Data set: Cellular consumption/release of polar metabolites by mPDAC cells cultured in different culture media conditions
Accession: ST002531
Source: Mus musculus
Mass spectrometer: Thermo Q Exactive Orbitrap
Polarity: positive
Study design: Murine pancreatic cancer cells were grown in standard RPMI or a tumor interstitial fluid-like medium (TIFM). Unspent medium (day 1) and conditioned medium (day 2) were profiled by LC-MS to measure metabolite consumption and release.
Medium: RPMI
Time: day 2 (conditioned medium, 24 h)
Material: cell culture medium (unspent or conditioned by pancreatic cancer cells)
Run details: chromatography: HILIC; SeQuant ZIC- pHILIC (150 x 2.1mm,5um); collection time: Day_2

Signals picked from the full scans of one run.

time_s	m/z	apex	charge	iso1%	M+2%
245	523.458	6.8e4	-	-	-
245	250.179	6.4e4	-	-	-
245	283.166	6.4e4	-	-	-
245	346.145	5.5e4	-	-	-
245	335.061	5.4e4	-	-	-
245	280.155	5.4e4	-	-	-
245	159.586	5.3e4	-	-	-
245	197.555	5.2e4	-	-	-
245	662.517	5.1e4	-	-	-
245	98.822	4.9e4	-	-	-
245	191.165	4.9e4	-	-	-
245	115.983	4.7e4	-	-	-
245	163.076	4.7e4	-	-	-
245	210.113	4.6e4	-	-	-
245	232.649	4.5e4	-	-	-
245	184.731	4.4e4	-	-	-
246	273.059	3.2e5	-	-	-
246	195.082	2.8e5	-	-	-
246	290.117	2.6e5	-	-	-
246	193.098	1.7e5	-	-	-
246	352.033	1.6e5	-	-	-
246	159.528	1.2e5	-	-	-
246	350.327	9.4e4	-	-	-
246	235.093	9.2e4	-	-	-
246	405.200	7.5e4	-	-	-
246	234.918	7.4e4	-	-	-
246	212.150	6.7e4	-	-	-
246	523.468	6.5e4	-	-	-
246	219.098	6.0e4	-	-	-
246	159.469	5.9e4	-	-	-
246	233.114	5.8e4	-	-	-
246	388.343	5.6e4	-	-	-
246	424.002	5.4e4	-	-	-
246	142.117	5.1e4	-	-	-
246	506.437	5.1e4	-	-	-
246	192.272	5.1e4	-	-	-
246	138.067	5.0e4	-	-	-
246	469.810	4.9e4	-	-	-
246	753.793	4.9e4	-	-	-
246	384.585	4.7e4	-	-	-
